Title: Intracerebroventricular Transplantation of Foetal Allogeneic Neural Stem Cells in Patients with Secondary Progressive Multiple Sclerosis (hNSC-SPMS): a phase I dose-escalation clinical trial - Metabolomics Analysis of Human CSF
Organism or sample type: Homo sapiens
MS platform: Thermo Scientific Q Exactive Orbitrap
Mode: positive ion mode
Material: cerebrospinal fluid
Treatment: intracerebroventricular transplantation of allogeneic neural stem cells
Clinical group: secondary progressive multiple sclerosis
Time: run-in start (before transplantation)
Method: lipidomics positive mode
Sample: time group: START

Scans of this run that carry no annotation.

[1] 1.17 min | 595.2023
59.061 ... 100
60.964 ... 66
72.035 ... 66
78.029 ... 66
115.139 ... 76
195.801 ... 67
281.255 ... 75
449.185 ... 71
543.539 ... 81

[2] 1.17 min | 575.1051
153.156 ... 83
159.881 ... 82
233.148 ... 90
307.811 ... 90
374.832 ... 100
393.089 ... 78

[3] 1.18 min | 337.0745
82.972 ... 2
155.829 ... 2
207.829 ... 3
305.906 ... 3
337.075 ... 100

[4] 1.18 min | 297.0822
73.048 ... 11
91.058 ... 23
93.037 ... 1
225.043 ... 15
227.022 ... 3
229.001 ... 1
265.019 ... 5
266.999 ... 17
281.051 ... 27
283.030 ... 100
285.010 ... 1

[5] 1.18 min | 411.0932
56.887 ... 1
245.499 ... 1
247.517 ... 1
291.730 ... 1
348.944 ... 1
411.094 ... 100

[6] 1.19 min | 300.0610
73.048 ... 1
91.058 ... 2
92.057 ... 1
92.062 ... 1
99.058 ... 1
211.765 ... 1
214.873 ... 1
267.996 ... 1
269.998 ... 2
282.051 ... 5
284.028 ... 7
285.028 ... 1
286.029 ... 10
300.062 ... 100

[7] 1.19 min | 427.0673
50.252 ... 63
76.311 ... 72
119.931 ... 100
152.549 ... 83
162.382 ... 79

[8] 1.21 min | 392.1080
91.058 ... 100
167.055 ... 29
169.053 ... 20
224.064 ... 58
225.042 ... 20
225.062 ... 29
226.044 ... 37
226.064 ... 35
227.040 ... 22
228.041 ... 46
300.060 ... 21
301.058 ... 34
302.060 ... 62
319.280 ... 17
324.760 ... 20
343.997 ... 18
344.335 ... 15
345.975 ... 23

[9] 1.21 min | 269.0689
53.055 ... 7
104.993 ... 42
138.168 ... 10
149.045 ... 13
154.896 ... 8
167.056 ... 49
200.033 ... 8
209.103 ... 13
227.022 ... 100
227.040 ... 18
229.000 ... 55
247.012 ... 28

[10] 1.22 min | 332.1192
181.016 ... 37
205.008 ... 34
223.063 ... 100
299.063 ... 41

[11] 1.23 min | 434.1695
62.983 ... 49
71.017 ... 35
83.962 ... 33
91.058 ... 100
111.999 ... 41
301.052 ... 39
339.652 ... 41
416.657 ... 39
421.279 ... 39

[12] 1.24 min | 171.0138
61.888 ... 29
72.082 ... 32
88.999 ... 32
89.071 ... 100
91.124 ... 37
126.092 ... 37

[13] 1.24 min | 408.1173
73.048 ... 15
91.058 ... 100
197.066 ... 8
324.987 ... 9
342.996 ... 25
344.977 ... 36
346.425 ... 8
359.027 ... 66

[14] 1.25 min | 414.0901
56.489 ... 19
68.030 ... 14
76.592 ... 18
79.551 ... 17
88.753 ... 18
91.058 ... 24
91.595 ... 15
103.471 ... 17
121.488 ... 17
137.231 ... 16
414.091 ... 100

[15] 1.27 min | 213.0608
53.966 ... 69
171.014 ... 81
171.031 ... 100
199.859 ... 69

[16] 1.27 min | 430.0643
64.948 ... 71
119.158 ... 82
225.015 ... 90
235.047 ... 85
401.947 ... 100

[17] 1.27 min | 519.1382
205.894 ... 67
219.009 ... 67
299.061 ... 100
513.988 ... 80

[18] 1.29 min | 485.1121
85.901 ... 77
97.111 ... 68
137.164 ... 77
316.948 ... 75
370.813 ... 83
485.113 ... 100

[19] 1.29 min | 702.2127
60.992 ... 74
64.104 ... 76
89.230 ... 82
106.641 ... 84
155.676 ... 84
158.889 ... 91
283.102 ... 100

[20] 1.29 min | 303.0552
51.876 ... 45
64.730 ... 47
90.844 ... 55
113.562 ... 57
194.781 ... 65
303.058 ... 100

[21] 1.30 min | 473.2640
59.061 ... 100
93.108 ... 56
122.023 ... 61
422.509 ... 67

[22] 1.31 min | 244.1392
101.009 ... 8
119.019 ... 100
124.025 ... 4
137.030 ... 71
142.035 ... 70
160.046 ... 32
161.066 ... 93
179.076 ... 78
184.081 ... 7

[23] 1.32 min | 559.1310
65.084 ... 51
194.031 ... 65
304.671 ... 63
313.383 ... 65
332.391 ... 63
420.328 ... 62
559.133 ... 100

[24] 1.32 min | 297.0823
73.048 ... 10
77.881 ... 2
79.108 ... 2
91.058 ... 20
183.120 ... 2
225.043 ... 14
265.021 ... 6
266.999 ... 19
281.051 ... 24
283.030 ... 100

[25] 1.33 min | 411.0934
72.999 ... 2
103.960 ... 2
126.017 ... 2
178.918 ... 2
270.030 ... 2
276.987 ... 2
411.094 ... 100

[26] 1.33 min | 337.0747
60.901 ... 17
106.105 ... 18
142.187 ... 25
210.207 ... 20
266.154 ... 20
337.074 ... 100

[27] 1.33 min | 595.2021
59.061 ... 100
178.959 ... 82
319.945 ... 83
401.760 ... 84

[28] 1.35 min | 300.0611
55.002 ... 2
91.058 ... 3
118.105 ... 3
147.808 ... 3
269.998 ... 4
284.029 ... 6
286.029 ... 10
300.062 ... 100

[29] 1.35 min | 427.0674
51.908 ... 57
54.183 ... 63
56.269 ... 53
77.563 ... 70
83.490 ... 73
94.270 ... 66
129.494 ... 64
141.102 ... 67
182.723 ... 100
186.744 ... 84
191.361 ... 72
255.844 ... 73

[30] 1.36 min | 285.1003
71.066 ... 6
225.042 ... 100
225.062 ... 61
227.021 ... 19
227.041 ... 94
229.000 ... 9
229.021 ... 9
246.077 ... 7
261.031 ... 16

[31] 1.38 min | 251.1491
113.867 ... 3
135.081 ... 6
149.045 ... 14
163.920 ... 3
167.055 ... 100
169.035 ... 5
209.103 ... 19
210.843 ... 3

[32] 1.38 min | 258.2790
58.066 ... 30
161.186 ... 20
222.047 ... 18
258.279 ... 100

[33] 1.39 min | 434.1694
53.364 ... 75
67.122 ... 82
74.363 ... 88
76.687 ... 87
76.707 ... 86
85.232 ... 84
96.172 ... 92
119.231 ... 100
236.827 ... 89

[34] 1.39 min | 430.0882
60.031 ... 66
67.973 ... 65
87.122 ... 59
91.058 ... 94
360.029 ... 100

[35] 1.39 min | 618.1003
95.063 ... 63
117.988 ... 65
148.099 ... 62
602.949 ... 100

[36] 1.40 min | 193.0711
92.957 ... 24
151.189 ... 25
169.036 ... 47
169.053 ... 100
171.031 ... 28

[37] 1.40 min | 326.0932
53.055 ... 13
141.135 ... 18
229.735 ... 17
261.031 ... 100

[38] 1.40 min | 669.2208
59.061 ... 70
110.875 ... 87
155.817 ... 88
264.002 ... 76
343.887 ... 100
492.322 ... 79
584.547 ... 83

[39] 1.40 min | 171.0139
72.045 ... 58
89.071 ... 100
102.975 ... 45
114.131 ... 40

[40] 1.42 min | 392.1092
91.058 ... 100
246.248 ... 56
260.042 ... 64
275.980 ... 56

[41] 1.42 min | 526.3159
336.018 ... 83
343.985 ... 100
441.784 ... 97
521.456 ... 83

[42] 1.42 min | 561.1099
54.113 ... 77
60.807 ... 67
70.607 ... 78
81.712 ... 72
160.310 ... 100
227.632 ... 94
252.447 ... 79
262.220 ... 89
473.936 ... 94

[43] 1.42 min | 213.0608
74.718 ... 86
78.586 ... 82
113.287 ... 95
114.796 ... 100
201.656 ... 94

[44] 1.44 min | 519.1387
51.014 ... 67
56.044 ... 61
66.885 ... 77
239.916 ... 82
269.705 ... 74
299.063 ... 100
350.320 ... 80

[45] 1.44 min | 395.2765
107.125 ... 35
176.819 ... 44
177.208 ... 43
224.088 ... 39
244.764 ... 36
395.277 ... 100

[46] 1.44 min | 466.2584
63.055 ... 77
69.881 ... 84
157.819 ... 96
306.014 ... 100
399.419 ... 89
452.472 ... 92

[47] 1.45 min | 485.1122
86.979 ... 75
97.096 ... 68
115.936 ... 67
129.865 ... 64
133.976 ... 84
253.187 ... 71
288.898 ... 100

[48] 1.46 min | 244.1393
59.904 ... 2
101.009 ... 7
115.045 ... 3
119.019 ... 100
136.877 ... 3
137.030 ... 56
142.035 ... 64
160.045 ... 28
161.040 ... 4
161.066 ... 82
179.053 ... 3
179.076 ... 75
184.082 ... 4

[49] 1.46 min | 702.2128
69.893 ... 79
88.091 ... 67
139.901 ... 100
150.160 ... 89
208.795 ... 81
333.063 ... 87
526.725 ... 91

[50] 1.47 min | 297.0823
50.991 ... 1
53.063 ... 1
63.962 ... 1
73.048 ... 11
82.902 ... 2
91.058 ... 20
178.061 ... 2
207.035 ... 2
225.043 ... 12
227.021 ... 2
229.001 ... 2
265.020 ... 6
266.999 ... 17
281.051 ... 25
283.030 ... 100

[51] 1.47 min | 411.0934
51.011 ... 2
59.962 ... 2
77.026 ... 2
93.011 ... 2
165.981 ... 2
186.873 ... 2
282.910 ... 2
411.094 ... 100

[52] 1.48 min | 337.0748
51.005 ... 56
73.955 ... 80
91.918 ... 91
123.091 ... 87
130.146 ... 91
285.930 ... 97
319.800 ... 100

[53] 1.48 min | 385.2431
56.706 ... 17
69.307 ... 20
86.269 ... 20
103.849 ... 21
175.044 ... 100
219.388 ... 21

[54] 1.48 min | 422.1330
61.690 ... 39
91.058 ... 100
99.721 ... 37
117.904 ... 37
251.722 ... 44

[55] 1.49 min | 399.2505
57.045 ... 59
96.858 ... 74
220.175 ... 81
317.910 ... 81
323.671 ... 100
393.313 ... 90

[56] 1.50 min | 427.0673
54.992 ... 70
56.835 ... 71
63.706 ... 74
68.128 ... 100
114.704 ... 88
186.619 ... 90
189.016 ... 85

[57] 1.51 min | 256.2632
56.628 ... 25
60.811 ... 32
63.791 ... 38
67.103 ... 31
97.019 ... 39
137.361 ... 34
202.287 ... 31
256.263 ... 100

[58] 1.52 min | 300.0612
78.893 ... 1
91.058 ... 3
226.958 ... 1
269.997 ... 2
282.052 ... 5
284.026 ... 7
285.027 ... 2
286.030 ... 12
300.062 ... 100

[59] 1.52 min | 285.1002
71.086 ... 3
84.878 ... 2
89.973 ... 2
176.040 ... 2
185.029 ... 3
224.065 ... 4
225.043 ... 95
225.062 ... 48
226.043 ... 7
227.021 ... 15
227.040 ... 100
229.000 ... 4
229.020 ... 11
247.012 ... 4
261.031 ... 5
268.979 ... 6
273.240 ... 3

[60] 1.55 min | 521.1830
53.078 ... 3
58.089 ... 3
59.061 ... 100
167.054 ... 4

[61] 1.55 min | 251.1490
149.045 ... 12
167.055 ... 100
169.035 ... 3
209.102 ... 15
228.021 ... 1
230.002 ... 1

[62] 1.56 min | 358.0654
73.048 ... 3
91.058 ... 22
92.058 ... 5
93.055 ... 6
161.096 ... 1
165.092 ... 2
191.107 ... 4
281.054 ... 2
282.052 ... 4
283.030 ... 2
284.030 ... 7
286.009 ... 4
287.007 ... 4
288.007 ... 8
299.062 ... 14
300.062 ... 100
306.019 ... 2
358.067 ... 6

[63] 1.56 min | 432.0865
51.986 ... 11
70.977 ... 11
73.048 ... 20
91.058 ... 100
92.057 ... 13
93.055 ... 18
147.990 ... 11
154.834 ... 11
164.149 ... 13
167.056 ... 18
169.053 ... 20
230.138 ... 13
258.116 ... 13
345.978 ... 24
361.026 ... 29
362.027 ... 53

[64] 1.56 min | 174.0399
88.124 ... 10
150.143 ... 9
151.024 ... 16
169.035 ... 100

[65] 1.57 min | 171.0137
50.016 ... 34
72.045 ... 77
89.071 ... 60
122.123 ... 43
139.001 ... 45
171.014 ... 100

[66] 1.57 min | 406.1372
50.974 ... 85
201.862 ... 92
402.022 ... 100
404.024 ... 93

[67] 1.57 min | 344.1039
71.083 ... 4
286.010 ... 11
301.059 ... 17
302.059 ... 100

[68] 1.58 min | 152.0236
54.426 ... 73
55.077 ... 76
74.561 ... 79
134.509 ... 97
137.342 ... 100

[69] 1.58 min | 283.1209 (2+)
91.058 ... 1
207.032 ... 2
223.063 ... 54
225.043 ... 100
227.022 ... 11
268.997 ... 1
285.006 ... 2
285.029 ... 4
301.059 ... 22

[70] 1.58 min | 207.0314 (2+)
51.468 ... 2
57.331 ... 2
67.004 ... 2
88.797 ... 3
93.315 ... 3
143.036 ... 4
155.544 ... 3
163.624 ... 3
166.745 ... 3
167.055 ... 16
169.035 ... 3
225.043 ... 100
227.021 ... 24

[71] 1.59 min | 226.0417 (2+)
81.383 ... 1
120.020 ... 3
137.030 ... 1
138.030 ... 1
142.035 ... 2
143.036 ... 3
161.047 ... 2
162.067 ... 2
180.078 ... 1
197.918 ... 1
208.034 ... 1
210.031 ... 1
226.043 ... 68
228.041 ... 100
229.021 ... 1
230.000 ... 3
230.020 ... 10
248.011 ... 2

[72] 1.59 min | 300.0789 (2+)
51.928 ... 1
55.591 ... 1
63.588 ... 1
73.048 ... 3
80.543 ... 1
89.349 ... 1
91.058 ... 2
113.285 ... 1
114.057 ... 1
114.306 ... 1
160.578 ... 1
251.829 ... 1
267.997 ... 2
269.999 ... 2
282.051 ... 8
284.027 ... 10
286.029 ... 18
302.060 ... 100

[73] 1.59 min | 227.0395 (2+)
144.032 ... 2
149.045 ... 11
167.055 ... 100
169.035 ... 6
209.102 ... 3
227.041 ... 12
229.001 ... 12
229.037 ... 9
247.012 ... 7

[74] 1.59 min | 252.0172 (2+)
75.452 ... 4
88.921 ... 4
116.045 ... 4
143.482 ... 4
149.045 ... 8
150.045 ... 13
167.055 ... 65
168.056 ... 100
169.036 ... 6
170.034 ... 6
209.101 ... 5
210.103 ... 22
229.001 ... 31
229.020 ... 8
230.998 ... 9
235.132 ... 4
247.012 ... 15
249.010 ... 7
